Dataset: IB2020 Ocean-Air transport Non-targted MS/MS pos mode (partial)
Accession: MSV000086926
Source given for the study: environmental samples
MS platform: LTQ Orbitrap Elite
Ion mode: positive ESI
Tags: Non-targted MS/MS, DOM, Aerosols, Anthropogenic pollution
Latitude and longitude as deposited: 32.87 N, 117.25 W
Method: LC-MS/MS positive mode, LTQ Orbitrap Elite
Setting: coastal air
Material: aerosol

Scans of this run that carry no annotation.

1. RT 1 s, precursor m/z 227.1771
<msms>
<pt mz="72.9652" intensity="20"/>
<pt mz="82.8807" intensity="19"/>
<pt mz="95.0781" intensity="19"/>
<pt mz="100.1117" intensity="614"/>
<pt mz="115.0617" intensity="17"/>
<pt mz="118.1034" intensity="18"/>
<pt mz="156.8849" intensity="17"/>
<pt mz="199.0751" intensity="21"/>
<pt mz="209.0799" intensity="20"/>
<pt mz="209.1645" intensity="488"/>
<pt mz="227.1753" intensity="999"/>
</msms>

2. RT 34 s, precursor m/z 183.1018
<msms>
<pt mz="66.9628" intensity="92"/>
<pt mz="76.0732" intensity="97"/>
<pt mz="105.0334" intensity="142"/>
<pt mz="123.9954" intensity="108"/>
<pt mz="125.1048" intensity="252"/>
<pt mz="126.0521" intensity="999"/>
<pt mz="131.9736" intensity="188"/>
<pt mz="143.9834" intensity="89"/>
<pt mz="155.9750" intensity="287"/>
<pt mz="159.9695" intensity="114"/>
<pt mz="169.9383" intensity="99"/>
<pt mz="177.9568" intensity="270"/>
<pt mz="178.1807" intensity="106"/>
<pt mz="180.1652" intensity="93"/>
</msms>

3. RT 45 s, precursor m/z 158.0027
<msms>
<pt mz="78.9966" intensity="15"/>
<pt mz="97.0072" intensity="201"/>
<pt mz="106.9916" intensity="207"/>
<pt mz="120.0234" intensity="18"/>
<pt mz="125.0022" intensity="999"/>
<pt mz="130.0077" intensity="35"/>
<pt mz="135.0228" intensity="15"/>
<pt mz="143.0127" intensity="27"/>
<pt mz="148.0182" intensity="52"/>
<pt mz="152.9969" intensity="14"/>
<pt mz="158.0026" intensity="85"/>
</msms>

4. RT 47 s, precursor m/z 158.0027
<msms>
<pt mz="78.9969" intensity="10"/>
<pt mz="97.0072" intensity="188"/>
<pt mz="106.9916" intensity="186"/>
<pt mz="120.0237" intensity="13"/>
<pt mz="125.0022" intensity="999"/>
<pt mz="130.0077" intensity="38"/>
<pt mz="135.0226" intensity="12"/>
<pt mz="143.0128" intensity="27"/>
<pt mz="148.0182" intensity="56"/>
<pt mz="158.0026" intensity="95"/>
</msms>

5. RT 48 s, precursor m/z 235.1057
<msms>
<pt mz="54.9943" intensity="7"/>
<pt mz="111.0531" intensity="165"/>
<pt mz="113.9634" intensity="32"/>
<pt mz="117.0144" intensity="8"/>
<pt mz="125.8770" intensity="10"/>
<pt mz="131.9738" intensity="58"/>
<pt mz="137.0594" intensity="8"/>
<pt mz="151.0385" intensity="501"/>
<pt mz="161.0952" intensity="8"/>
<pt mz="175.1118" intensity="11"/>
<pt mz="179.1068" intensity="12"/>
<pt mz="189.1276" intensity="12"/>
<pt mz="189.1634" intensity="25"/>
<pt mz="193.1219" intensity="17"/>
<pt mz="207.0520" intensity="9"/>
<pt mz="207.1011" intensity="9"/>
<pt mz="217.0861" intensity="18"/>
<pt mz="217.1223" intensity="18"/>
<pt mz="217.1603" intensity="20"/>
<pt mz="219.8530" intensity="8"/>
<pt mz="224.9276" intensity="14"/>
<pt mz="235.1062" intensity="999"/>
</msms>

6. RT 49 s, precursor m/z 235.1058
<msms>
<pt mz="95.0852" intensity="15"/>
<pt mz="111.0532" intensity="173"/>
<pt mz="113.9634" intensity="21"/>
<pt mz="131.9740" intensity="29"/>
<pt mz="151.0385" intensity="511"/>
<pt mz="161.0948" intensity="12"/>
<pt mz="165.0901" intensity="8"/>
<pt mz="175.0753" intensity="14"/>
<pt mz="175.1116" intensity="9"/>
<pt mz="175.1478" intensity="24"/>
<pt mz="189.0908" intensity="12"/>
<pt mz="189.1270" intensity="13"/>
<pt mz="193.1224" intensity="11"/>
<pt mz="199.0185" intensity="9"/>
<pt mz="207.0531" intensity="11"/>
<pt mz="207.1386" intensity="8"/>
<pt mz="217.0865" intensity="22"/>
<pt mz="217.1223" intensity="18"/>
<pt mz="217.1583" intensity="24"/>
<pt mz="224.9282" intensity="15"/>
<pt mz="227.0119" intensity="61"/>
<pt mz="235.1054" intensity="999"/>
</msms>

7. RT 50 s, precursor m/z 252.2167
<msms>
<pt mz="136.0617" intensity="999"/>
<pt mz="137.0957" intensity="296"/>
<pt mz="146.0807" intensity="536"/>
<pt mz="149.0257" intensity="273"/>
<pt mz="162.0773" intensity="461"/>
<pt mz="206.0683" intensity="331"/>
<pt mz="210.9303" intensity="311"/>
<pt mz="229.0101" intensity="270"/>
<pt mz="234.0601" intensity="288"/>
<pt mz="234.1128" intensity="288"/>
</msms>

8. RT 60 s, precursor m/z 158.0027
<msms>
<pt mz="78.9972" intensity="14"/>
<pt mz="97.0072" intensity="194"/>
<pt mz="98.0962" intensity="10"/>
<pt mz="102.0914" intensity="11"/>
<pt mz="106.9915" intensity="185"/>
<pt mz="120.0235" intensity="13"/>
<pt mz="125.0022" intensity="999"/>
<pt mz="130.0076" intensity="29"/>
<pt mz="134.9721" intensity="16"/>
<pt mz="140.1429" intensity="24"/>
<pt mz="143.0125" intensity="25"/>
<pt mz="148.0181" intensity="62"/>
<pt mz="152.9977" intensity="10"/>
<pt mz="158.0027" intensity="81"/>
</msms>

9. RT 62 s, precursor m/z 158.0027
<msms>
<pt mz="78.9973" intensity="10"/>
<pt mz="97.0072" intensity="179"/>
<pt mz="102.0918" intensity="11"/>
<pt mz="106.9916" intensity="212"/>
<pt mz="120.0233" intensity="20"/>
<pt mz="125.0021" intensity="999"/>
<pt mz="130.0075" intensity="44"/>
<pt mz="134.9712" intensity="17"/>
<pt mz="140.1433" intensity="24"/>
<pt mz="143.0124" intensity="25"/>
<pt mz="148.0181" intensity="64"/>
<pt mz="152.9978" intensity="12"/>
<pt mz="158.0024" intensity="87"/>
</msms>

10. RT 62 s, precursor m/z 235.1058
<msms>
<pt mz="74.9874" intensity="6"/>
<pt mz="94.0488" intensity="7"/>
<pt mz="111.0532" intensity="153"/>
<pt mz="113.9637" intensity="12"/>
<pt mz="131.9738" intensity="17"/>
<pt mz="135.0433" intensity="7"/>
<pt mz="143.9786" intensity="7"/>
<pt mz="146.0523" intensity="19"/>
<pt mz="149.0231" intensity="13"/>
<pt mz="151.0387" intensity="490"/>
<pt mz="163.0278" intensity="7"/>
<pt mz="163.0885" intensity="7"/>
<pt mz="175.0742" intensity="9"/>
<pt mz="175.1111" intensity="11"/>
<pt mz="175.1478" intensity="12"/>
<pt mz="189.0918" intensity="7"/>
<pt mz="189.1641" intensity="10"/>
<pt mz="207.0530" intensity="44"/>
<pt mz="217.0956" intensity="13"/>
<pt mz="217.1222" intensity="20"/>
<pt mz="217.1580" intensity="21"/>
<pt mz="235.1061" intensity="999"/>
</msms>

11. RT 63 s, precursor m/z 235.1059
<msms>
<pt mz="87.0914" intensity="11"/>
<pt mz="111.0533" intensity="156"/>
<pt mz="131.9736" intensity="25"/>
<pt mz="146.0526" intensity="12"/>
<pt mz="149.0227" intensity="14"/>
<pt mz="151.0387" intensity="469"/>
<pt mz="175.0740" intensity="13"/>
<pt mz="175.1109" intensity="12"/>
<pt mz="179.1060" intensity="12"/>
<pt mz="189.0901" intensity="6"/>
<pt mz="189.1267" intensity="12"/>
<pt mz="189.1628" intensity="12"/>
<pt mz="193.1221" intensity="9"/>
<pt mz="207.0530" intensity="13"/>
<pt mz="207.1004" intensity="9"/>
<pt mz="207.1364" intensity="7"/>
<pt mz="217.0152" intensity="7"/>
<pt mz="217.0962" intensity="12"/>
<pt mz="217.1225" intensity="10"/>
<pt mz="217.1579" intensity="18"/>
<pt mz="229.9285" intensity="7"/>
<pt mz="235.1062" intensity="999"/>
</msms>

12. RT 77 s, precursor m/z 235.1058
<msms>
<pt mz="111.0533" intensity="174"/>
<pt mz="113.9635" intensity="16"/>
<pt mz="124.9867" intensity="7"/>
<pt mz="127.9464" intensity="7"/>
<pt mz="131.9740" intensity="23"/>
<pt mz="133.1011" intensity="9"/>
<pt mz="150.0775" intensity="6"/>
<pt mz="151.0387" intensity="482"/>
<pt mz="175.1113" intensity="9"/>
<pt mz="175.1478" intensity="7"/>
<pt mz="177.1279" intensity="7"/>
<pt mz="189.1273" intensity="9"/>
<pt mz="193.1226" intensity="7"/>
<pt mz="202.9048" intensity="7"/>
<pt mz="207.0538" intensity="10"/>
<pt mz="217.0137" intensity="14"/>
<pt mz="217.0500" intensity="6"/>
<pt mz="217.0981" intensity="9"/>
<pt mz="217.1219" intensity="16"/>
<pt mz="217.1574" intensity="24"/>
<pt mz="217.9789" intensity="6"/>
<pt mz="235.1061" intensity="999"/>
</msms>
